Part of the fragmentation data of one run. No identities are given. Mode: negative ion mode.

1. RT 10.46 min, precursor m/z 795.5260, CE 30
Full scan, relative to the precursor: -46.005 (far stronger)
795.4611 100

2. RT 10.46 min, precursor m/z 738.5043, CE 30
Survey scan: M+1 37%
279.2332 100
738.5125 40

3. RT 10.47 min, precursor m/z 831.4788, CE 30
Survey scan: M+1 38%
116.9285 100
117.9277 16
241.0111 23

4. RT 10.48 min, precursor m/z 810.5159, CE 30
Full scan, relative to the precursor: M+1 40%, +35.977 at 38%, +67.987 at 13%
774.4782 100

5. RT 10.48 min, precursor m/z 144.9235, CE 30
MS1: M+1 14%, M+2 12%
100.9334 100

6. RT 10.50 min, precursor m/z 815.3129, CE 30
225.0059 51
410.3652 46
559.2581 100

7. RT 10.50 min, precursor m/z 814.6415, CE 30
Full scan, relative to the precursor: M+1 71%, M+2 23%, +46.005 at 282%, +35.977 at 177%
410.3623 98
814.6447 100

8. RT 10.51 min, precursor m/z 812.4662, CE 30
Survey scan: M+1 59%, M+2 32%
776.4399 100
812.4623 100

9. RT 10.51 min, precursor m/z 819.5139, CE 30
142.0432 14
325.7808 12
819.5022 100

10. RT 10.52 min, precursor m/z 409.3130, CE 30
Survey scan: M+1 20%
335.2400 12
409.3120 100

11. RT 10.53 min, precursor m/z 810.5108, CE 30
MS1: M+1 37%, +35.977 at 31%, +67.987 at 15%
175.9404 100

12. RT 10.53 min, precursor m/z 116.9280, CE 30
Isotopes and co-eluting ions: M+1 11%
100.9248 100

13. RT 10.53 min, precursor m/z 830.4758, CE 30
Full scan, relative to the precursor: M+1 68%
116.9279 100

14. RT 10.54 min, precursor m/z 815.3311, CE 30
225.0061 100
559.2559 52

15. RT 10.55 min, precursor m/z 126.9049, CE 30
126.9049 100

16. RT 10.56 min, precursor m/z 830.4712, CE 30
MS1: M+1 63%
116.9278 100

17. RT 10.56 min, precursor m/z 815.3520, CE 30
225.0058 98
559.2576 66
815.3530 100

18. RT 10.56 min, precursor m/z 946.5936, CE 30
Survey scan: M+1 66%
100.9333 36
130.9444 100
303.6299 8

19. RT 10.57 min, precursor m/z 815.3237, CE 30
225.0055 41
559.2512 34
815.3268 100

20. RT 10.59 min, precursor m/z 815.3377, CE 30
225.0052 100
559.2615 91

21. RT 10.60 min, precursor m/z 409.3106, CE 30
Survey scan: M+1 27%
133.8237 3
335.2401 6
409.3125 100

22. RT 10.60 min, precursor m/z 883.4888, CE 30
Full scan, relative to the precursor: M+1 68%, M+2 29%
357.8466 6
815.4994 100

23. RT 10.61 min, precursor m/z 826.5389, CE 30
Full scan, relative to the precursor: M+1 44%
112.9844 100
279.2335 68
712.5367 96

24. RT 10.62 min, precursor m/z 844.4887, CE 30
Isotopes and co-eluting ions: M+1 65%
100.9334 44
130.9442 100

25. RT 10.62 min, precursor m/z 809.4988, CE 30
206.2598 94
614.7429 100

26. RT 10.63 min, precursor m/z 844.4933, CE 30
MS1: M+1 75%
100.9334 34
130.9433 100
640.7468 18

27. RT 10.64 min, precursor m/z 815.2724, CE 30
225.0077 100
393.6604 42
815.2819 62

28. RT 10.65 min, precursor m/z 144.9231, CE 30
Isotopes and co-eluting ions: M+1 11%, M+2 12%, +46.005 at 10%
100.9332 100

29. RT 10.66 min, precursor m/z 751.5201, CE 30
713.5296 100

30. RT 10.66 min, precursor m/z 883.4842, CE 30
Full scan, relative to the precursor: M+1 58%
142.6886 4
440.0262 8
795.8733 4
815.4998 100

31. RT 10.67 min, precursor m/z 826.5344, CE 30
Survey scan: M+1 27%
279.2315 100
815.6471 43

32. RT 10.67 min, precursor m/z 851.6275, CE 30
203.1570 7
410.3649 21
815.6453 100

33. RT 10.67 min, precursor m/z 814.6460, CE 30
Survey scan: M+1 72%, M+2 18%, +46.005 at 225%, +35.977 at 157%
410.3665 100
814.6342 31

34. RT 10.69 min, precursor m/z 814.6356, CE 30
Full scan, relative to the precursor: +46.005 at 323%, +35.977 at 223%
814.6381 100

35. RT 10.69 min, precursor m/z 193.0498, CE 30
133.0288 100
163.0410 28

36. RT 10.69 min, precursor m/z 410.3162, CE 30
410.3161 100
410.4590 10

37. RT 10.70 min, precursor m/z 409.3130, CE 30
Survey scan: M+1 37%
335.2354 9
409.3122 100

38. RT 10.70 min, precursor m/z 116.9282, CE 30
100.9246 100

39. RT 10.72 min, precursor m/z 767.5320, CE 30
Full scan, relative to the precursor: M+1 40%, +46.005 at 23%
255.2341 47
505.3098 18
767.5293 100

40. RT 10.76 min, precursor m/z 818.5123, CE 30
818.5057 100

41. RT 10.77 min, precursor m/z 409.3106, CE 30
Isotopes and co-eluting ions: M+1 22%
335.2394 11
409.3115 100

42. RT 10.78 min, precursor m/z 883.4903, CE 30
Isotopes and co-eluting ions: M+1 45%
815.4973 100

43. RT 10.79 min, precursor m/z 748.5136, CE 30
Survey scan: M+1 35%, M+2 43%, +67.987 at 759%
712.5359 100

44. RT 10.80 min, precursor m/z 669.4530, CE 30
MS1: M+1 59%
152.9952 73
255.2339 100
277.2189 22
391.2230 36
437.3032 41

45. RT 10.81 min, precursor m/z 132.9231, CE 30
100.9317 100

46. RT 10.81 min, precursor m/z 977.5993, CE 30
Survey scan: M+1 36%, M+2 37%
977.5963 100

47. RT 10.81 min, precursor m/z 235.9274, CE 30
102.9496 100

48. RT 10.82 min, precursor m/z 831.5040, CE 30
241.0145 20
831.5074 100

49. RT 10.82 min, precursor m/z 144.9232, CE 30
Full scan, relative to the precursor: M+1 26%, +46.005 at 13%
100.9329 100

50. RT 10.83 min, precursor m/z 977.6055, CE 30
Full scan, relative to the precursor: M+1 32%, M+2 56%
977.5988 100

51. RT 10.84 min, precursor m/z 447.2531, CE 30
279.2328 100

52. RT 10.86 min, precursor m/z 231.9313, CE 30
214.1220 100

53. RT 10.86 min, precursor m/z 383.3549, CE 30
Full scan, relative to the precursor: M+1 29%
337.3475 100

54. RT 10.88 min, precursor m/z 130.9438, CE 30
100.9329 100

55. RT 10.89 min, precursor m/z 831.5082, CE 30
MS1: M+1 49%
241.0130 10
391.2243 11
831.5070 100

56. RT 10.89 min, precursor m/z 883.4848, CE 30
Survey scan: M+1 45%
685.9341 9
815.4965 100

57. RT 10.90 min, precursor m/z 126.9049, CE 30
126.9045 100

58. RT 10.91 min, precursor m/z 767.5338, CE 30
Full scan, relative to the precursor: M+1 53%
249.0602 24
767.5315 100

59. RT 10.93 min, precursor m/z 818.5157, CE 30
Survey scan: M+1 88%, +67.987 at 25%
818.5116 100

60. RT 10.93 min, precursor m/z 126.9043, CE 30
126.9031 100

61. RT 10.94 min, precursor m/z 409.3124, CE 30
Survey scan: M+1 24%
335.2386 9
409.3131 100

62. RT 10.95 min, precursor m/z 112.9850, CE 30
105.0763 100

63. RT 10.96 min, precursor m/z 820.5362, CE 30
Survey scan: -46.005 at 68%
277.2148 100

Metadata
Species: Ipomoea batatas
Mass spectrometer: Shimadzu LCMS-9030
Preparation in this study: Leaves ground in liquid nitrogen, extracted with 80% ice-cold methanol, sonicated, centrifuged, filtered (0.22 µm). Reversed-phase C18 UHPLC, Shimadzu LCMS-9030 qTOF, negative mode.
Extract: 80% methanol
Method: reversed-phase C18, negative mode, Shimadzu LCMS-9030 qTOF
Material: leaves
Strain: Atacama
Project: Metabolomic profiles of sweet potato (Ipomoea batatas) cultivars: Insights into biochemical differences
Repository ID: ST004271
